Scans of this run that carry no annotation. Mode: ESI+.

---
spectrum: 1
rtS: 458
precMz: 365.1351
peak_mz: [199.926, 249.118, 251.123, 305.174, 305.212, 363.177, 365.137]
abundance: [80, 108, 62, 75, 80, 91, 999]

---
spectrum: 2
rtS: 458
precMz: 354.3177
peak_mz: [124.081, 131.089, 213.036, 230.140, 257.229, 267.249, 315.292, 331.303, 332.297, 352.229, 354.316]
abundance: [141, 501, 164, 210, 121, 105, 131, 459, 79, 190, 999]

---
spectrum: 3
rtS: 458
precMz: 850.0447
peak_mz: [155.980, 198.083, 225.929, 249.110, 297.928, 299.072, 299.256, 312.681, 317.930, 347.993, 357.939, 359.946, 443.198, 543.973, 563.938, 655.959, 675.971, 676.983, 807.992, 808.983, 809.009, 850.038]
abundance: [87, 56, 52, 55, 56, 75, 152, 79, 56, 71, 52, 64, 61, 148, 84, 101, 133, 80, 999, 134, 151, 420]

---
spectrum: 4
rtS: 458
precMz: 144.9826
peak_mz: [103.954, 121.966, 122.971, 131.963, 144.981]
abundance: [42, 960, 49, 142, 999]

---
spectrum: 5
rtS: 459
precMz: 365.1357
peak_mz: [97.066, 211.146, 237.100, 243.086, 256.925, 262.146, 291.227, 323.245, 326.249, 349.166, 363.249, 365.136]
abundance: [109, 57, 91, 66, 79, 63, 61, 55, 96, 91, 51, 999]

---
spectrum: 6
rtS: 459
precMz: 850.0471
peak_mz: [164.955, 238.960, 251.024, 258.988, 297.934, 298.959, 299.925, 315.199, 321.928, 328.982, 347.991, 431.187, 451.945, 543.964, 563.974, 635.946, 675.965, 694.151, 808.004, 809.003, 810.014, 850.055]
abundance: [112, 51, 64, 41, 60, 44, 112, 45, 46, 69, 72, 45, 76, 68, 69, 95, 115, 42, 999, 211, 64, 323]

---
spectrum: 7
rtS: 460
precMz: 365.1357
peak_mz: [221.047, 231.097, 261.148, 295.207, 301.286, 347.186, 363.167]
abundance: [999, 869, 832, 814, 759, 832, 740]

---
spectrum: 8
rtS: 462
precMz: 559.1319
peak_mz: [87.047, 227.044, 261.109, 262.940, 288.000, 340.764, 358.087, 359.058, 372.106, 373.107, 417.059, 451.434, 456.318, 456.361, 502.358, 552.942, 556.285, 559.133]
abundance: [135, 125, 162, 71, 125, 165, 86, 113, 125, 138, 91, 57, 86, 138, 59, 79, 118, 999]

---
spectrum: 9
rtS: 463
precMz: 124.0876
peak_mz: [121.967, 124.088]
abundance: [32, 999]

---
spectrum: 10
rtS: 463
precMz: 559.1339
peak_mz: [226.052, 251.961, 275.101, 298.086, 299.063, 315.780, 357.069, 373.083, 374.093, 516.315, 559.139]
abundance: [280, 128, 257, 108, 125, 226, 67, 132, 162, 152, 999]

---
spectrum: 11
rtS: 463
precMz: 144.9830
peak_mz: [100.041, 103.958, 121.967, 123.966, 131.960, 144.981]
abundance: [71, 77, 999, 62, 289, 890]

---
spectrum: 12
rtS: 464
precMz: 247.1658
peak_mz: [85.099, 124.089, 125.091, 247.170]
abundance: [162, 999, 288, 967]

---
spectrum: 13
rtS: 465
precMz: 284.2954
peak_mz: [97.102, 135.118, 155.050, 172.171, 179.179, 239.192, 243.229, 265.245, 266.142, 284.297]
abundance: [53, 61, 64, 34, 23, 39, 43, 64, 43, 999]

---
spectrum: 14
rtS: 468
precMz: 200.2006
peak_mz: [182.071, 200.201]
abundance: [50, 999]

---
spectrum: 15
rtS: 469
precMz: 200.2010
peak_mz: [102.091, 141.266, 183.102, 200.204]
abundance: [117, 38, 155, 999]

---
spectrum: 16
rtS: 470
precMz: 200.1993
peak_mz: [82.933, 83.020, 97.063, 164.931, 200.198]
abundance: [121, 28, 160, 54, 999]

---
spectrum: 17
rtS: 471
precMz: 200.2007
peak_mz: [109.103, 200.200]
abundance: [131, 999]

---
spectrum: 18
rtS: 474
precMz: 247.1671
peak_mz: [124.087, 125.092, 148.092, 189.113, 206.147, 207.157, 208.135]
abundance: [999, 612, 113, 127, 137, 105, 90]

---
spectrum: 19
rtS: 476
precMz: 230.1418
peak_mz: [155.045, 173.063, 189.120, 230.140]
abundance: [262, 157, 194, 999]

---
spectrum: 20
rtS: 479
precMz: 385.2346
peak_mz: [127.026, 203.131, 209.866, 213.184, 229.083, 244.103, 288.115, 295.166, 329.163, 345.235, 379.831, 383.272, 385.229]
abundance: [203, 163, 117, 184, 197, 148, 43, 101, 55, 58, 148, 249, 999]

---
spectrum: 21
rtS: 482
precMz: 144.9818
peak_mz: [103.956, 121.965, 131.957, 144.981]
abundance: [66, 927, 123, 999]

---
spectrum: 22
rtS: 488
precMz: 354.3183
peak_mz: [83.083, 127.088, 135.081, 148.082, 230.141, 279.272, 295.260, 310.058, 313.295, 314.290, 318.223, 328.100, 331.305, 332.306, 333.309, 341.108, 352.174, 354.315]
abundance: [124, 50, 95, 103, 35, 130, 111, 50, 197, 42, 74, 52, 999, 398, 61, 37, 84, 783]

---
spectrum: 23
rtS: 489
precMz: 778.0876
peak_mz: [99.082, 175.138, 234.969, 243.948, 297.031, 327.985, 369.195, 397.859, 445.115, 459.990, 480.468, 519.085, 538.367, 543.762, 684.155, 693.997, 695.001, 696.002, 697.425, 734.735, 736.076, 778.077]
abundance: [144, 212, 153, 184, 125, 119, 144, 110, 125, 139, 141, 207, 122, 105, 195, 999, 161, 181, 113, 173, 357, 275]

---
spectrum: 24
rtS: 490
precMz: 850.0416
peak_mz: [173.994, 226.935, 248.103, 256.968, 299.934, 319.930, 358.954, 359.944, 388.987, 442.003, 482.367, 523.961, 546.411, 563.967, 655.974, 675.977, 680.355, 808.013, 808.081, 809.004, 809.981, 850.045]
abundance: [102, 67, 62, 66, 110, 107, 62, 95, 70, 64, 62, 75, 70, 123, 61, 92, 62, 999, 82, 237, 79, 589]

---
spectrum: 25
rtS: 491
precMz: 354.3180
peak_mz: [95.026, 111.066, 117.081, 131.092, 165.096, 169.140, 195.138, 200.995, 247.206, 260.815, 293.289, 299.134, 313.290, 314.291, 329.285, 331.304, 332.302, 333.308, 335.250, 349.311, 352.111, 354.316]
abundance: [160, 122, 154, 105, 126, 126, 156, 130, 105, 147, 73, 79, 316, 64, 73, 999, 350, 113, 90, 207, 149, 642]

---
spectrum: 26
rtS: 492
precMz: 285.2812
peak_mz: [101.919, 183.141, 187.165, 205.196, 249.898, 251.196, 285.278]
abundance: [45, 144, 99, 139, 91, 159, 999]

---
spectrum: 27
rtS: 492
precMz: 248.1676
peak_mz: [80.948, 109.103, 124.088, 221.931, 248.171]
abundance: [107, 140, 999, 115, 82]

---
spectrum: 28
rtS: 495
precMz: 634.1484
peak_mz: [223.059, 224.054, 232.894, 239.074, 281.164, 287.021, 295.195, 300.060, 301.055, 302.053, 337.100, 371.105, 374.096, 382.761, 432.321, 447.289, 479.837, 494.580, 560.113, 585.402, 631.415, 634.148]
abundance: [141, 100, 130, 84, 98, 187, 136, 152, 155, 130, 111, 122, 130, 152, 144, 114, 84, 144, 125, 122, 98, 999]

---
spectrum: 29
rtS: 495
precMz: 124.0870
peak_mz: [123.087, 123.867, 123.967, 124.088, 124.132]
abundance: [11, 10, 126, 999, 6]

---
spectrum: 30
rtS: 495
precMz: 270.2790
peak_mz: [234.236]
abundance: [999]

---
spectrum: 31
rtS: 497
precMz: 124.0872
peak_mz: [123.092, 123.442, 123.966, 124.087]
abundance: [40, 10, 189, 999]

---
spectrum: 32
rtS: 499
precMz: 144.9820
peak_mz: [103.955, 121.966, 123.968, 131.962, 144.981]
abundance: [132, 999, 77, 120, 994]

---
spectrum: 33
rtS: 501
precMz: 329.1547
peak_mz: [207.120, 247.246, 286.812, 327.344, 329.154]
abundance: [154, 194, 228, 178, 999]

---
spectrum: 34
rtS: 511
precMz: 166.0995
peak_mz: [124.090, 125.108, 149.058, 166.098]
abundance: [247, 172, 201, 999]

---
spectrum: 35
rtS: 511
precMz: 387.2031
peak_mz: [284.814, 341.193, 350.268, 385.104, 385.211, 385.262, 385.310, 387.198]
abundance: [125, 101, 119, 164, 101, 235, 146, 999]

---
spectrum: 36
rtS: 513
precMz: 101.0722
peak_mz: [100.075, 100.111, 101.074]
abundance: [229, 280, 999]

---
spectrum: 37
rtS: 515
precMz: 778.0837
peak_mz: [175.131, 208.923, 238.952, 243.943, 285.029, 299.064, 299.969, 317.934, 355.952, 372.092, 429.099, 429.957, 449.959, 541.963, 561.966, 675.981, 693.993, 694.987, 735.503, 736.039, 774.523, 778.086]
abundance: [169, 158, 142, 142, 210, 147, 136, 147, 188, 175, 147, 139, 227, 352, 164, 169, 999, 401, 145, 538, 183, 934]

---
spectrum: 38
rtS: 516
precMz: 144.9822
peak_mz: [103.956, 121.966, 131.963, 144.981]
abundance: [105, 973, 97, 999]

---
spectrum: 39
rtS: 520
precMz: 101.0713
peak_mz: [82.940, 101.071]
abundance: [237, 999]

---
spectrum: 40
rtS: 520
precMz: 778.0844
peak_mz: [117.093, 175.132, 233.167, 299.064, 317.954, 318.014, 319.935, 335.948, 371.105, 393.239, 409.956, 427.965, 429.963, 430.937, 440.003, 477.359, 561.956, 603.962, 693.991, 736.044, 737.038, 778.084]
abundance: [323, 330, 133, 138, 102, 120, 157, 100, 89, 97, 87, 89, 110, 112, 107, 90, 139, 113, 999, 184, 97, 331]

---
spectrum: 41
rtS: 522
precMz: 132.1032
peak_mz: [86.097, 121.968, 122.012, 123.966, 132.100]
abundance: [338, 999, 33, 133, 265]

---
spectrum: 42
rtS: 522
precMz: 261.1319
peak_mz: [177.089, 183.089, 201.209, 259.124, 261.135]
abundance: [281, 139, 197, 231, 999]

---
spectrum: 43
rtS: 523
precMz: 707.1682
peak_mz: [87.042, 101.097, 115.079, 117.092, 137.115, 175.121, 203.127, 225.031, 231.148, 262.187, 298.077, 337.097, 343.033, 349.271, 357.065, 359.026, 371.102, 373.099, 374.089, 446.114, 579.996, 707.169]
abundance: [74, 68, 64, 83, 50, 78, 125, 57, 48, 52, 75, 57, 68, 68, 79, 71, 85, 120, 49, 67, 61, 999]

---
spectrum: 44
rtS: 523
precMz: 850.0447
peak_mz: [227.924, 228.917, 237.937, 254.974, 271.945, 319.938, 323.947, 379.051, 391.944, 411.946, 431.957, 451.953, 543.959, 563.967, 585.002, 655.967, 656.971, 675.978, 807.999, 808.996, 809.988, 850.040]
abundance: [36, 40, 32, 35, 34, 40, 34, 33, 45, 46, 63, 61, 49, 39, 34, 60, 40, 192, 999, 231, 34, 301]

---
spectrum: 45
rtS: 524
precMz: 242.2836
peak_mz: [85.100, 113.064, 161.046, 181.123, 181.156, 208.163, 242.281]
abundance: [122, 118, 94, 86, 63, 65, 999]

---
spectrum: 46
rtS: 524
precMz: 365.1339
peak_mz: [150.053, 223.120, 260.045, 335.281, 349.213, 363.251]
abundance: [758, 999, 795, 537, 925, 925]

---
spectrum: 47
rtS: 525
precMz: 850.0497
peak_mz: [248.914, 288.004, 299.927, 317.936, 319.932, 339.941, 358.946, 360.937, 371.115, 431.942, 480.010, 523.975, 543.959, 563.972, 655.979, 675.973, 677.981, 807.999, 808.993, 850.039]
abundance: [43, 50, 69, 37, 36, 34, 32, 45, 30, 30, 35, 31, 124, 71, 46, 94, 31, 999, 198, 506]

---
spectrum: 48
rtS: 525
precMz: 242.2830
peak_mz: [208.164, 208.187, 225.150, 242.287]
abundance: [40, 26, 90, 999]

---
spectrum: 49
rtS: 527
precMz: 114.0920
peak_mz: [114.039, 114.090]
abundance: [98, 999]

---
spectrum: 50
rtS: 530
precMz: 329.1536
peak_mz: [107.086, 123.039, 191.095, 208.136, 233.166, 251.196, 271.078, 327.253, 327.348, 329.155]
abundance: [99, 322, 206, 206, 193, 246, 336, 475, 363, 999]

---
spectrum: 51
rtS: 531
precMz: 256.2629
peak_mz: [119.083, 134.073, 143.106, 222.193, 240.237, 256.260]
abundance: [216, 245, 195, 148, 126, 999]

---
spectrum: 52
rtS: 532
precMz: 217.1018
peak_mz: [188.053, 217.104]
abundance: [114, 999]

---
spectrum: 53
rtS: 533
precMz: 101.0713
peak_mz: [100.076, 100.111, 100.946, 101.069]
abundance: [324, 195, 51, 999]

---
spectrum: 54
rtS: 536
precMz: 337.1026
peak_mz: [109.104, 121.105, 137.053, 139.115, 157.101, 201.095, 244.122, 303.311, 321.319, 326.369, 335.151, 335.187, 337.103]
abundance: [131, 104, 78, 125, 47, 73, 90, 90, 57, 49, 61, 73, 999]

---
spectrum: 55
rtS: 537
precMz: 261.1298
peak_mz: [260.138, 261.131]
abundance: [123, 999]

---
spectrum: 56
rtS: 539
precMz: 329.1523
peak_mz: [125.093, 155.084, 185.191, 197.074, 213.872, 271.237, 286.763, 287.101, 292.084, 311.072, 327.139, 327.261, 329.153]
abundance: [206, 310, 285, 140, 210, 190, 70, 165, 210, 281, 165, 145, 999]

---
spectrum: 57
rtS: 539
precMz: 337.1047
peak_mz: [123.113, 127.109, 171.158, 198.187, 227.222, 268.266, 282.972, 296.291, 297.177, 310.844, 319.883, 321.310, 335.308, 337.106]
abundance: [80, 61, 65, 39, 48, 69, 65, 49, 48, 23, 34, 64, 82, 999]

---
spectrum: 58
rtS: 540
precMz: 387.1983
peak_mz: [197.079, 243.122, 256.116, 293.005, 300.059, 327.002, 339.334, 385.284, 387.200]
abundance: [89, 137, 96, 175, 118, 102, 30, 146, 999]

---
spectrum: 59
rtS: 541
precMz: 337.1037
peak_mz: [135.117, 153.055, 184.171, 247.121, 301.194, 301.275, 303.182, 303.294, 304.294, 308.261, 308.905, 319.188, 321.314, 322.231, 335.184, 335.219, 335.254, 337.101]
abundance: [47, 49, 36, 13, 39, 37, 26, 49, 42, 10, 40, 52, 42, 51, 34, 34, 35, 999]

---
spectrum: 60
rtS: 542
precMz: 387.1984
peak_mz: [111.115, 195.066, 207.034, 284.001, 338.347, 341.177, 345.833, 351.253, 358.745, 385.256, 385.295, 387.203]
abundance: [105, 91, 30, 75, 97, 115, 89, 72, 36, 276, 175, 999]

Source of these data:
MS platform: maXis
Run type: blank
Project: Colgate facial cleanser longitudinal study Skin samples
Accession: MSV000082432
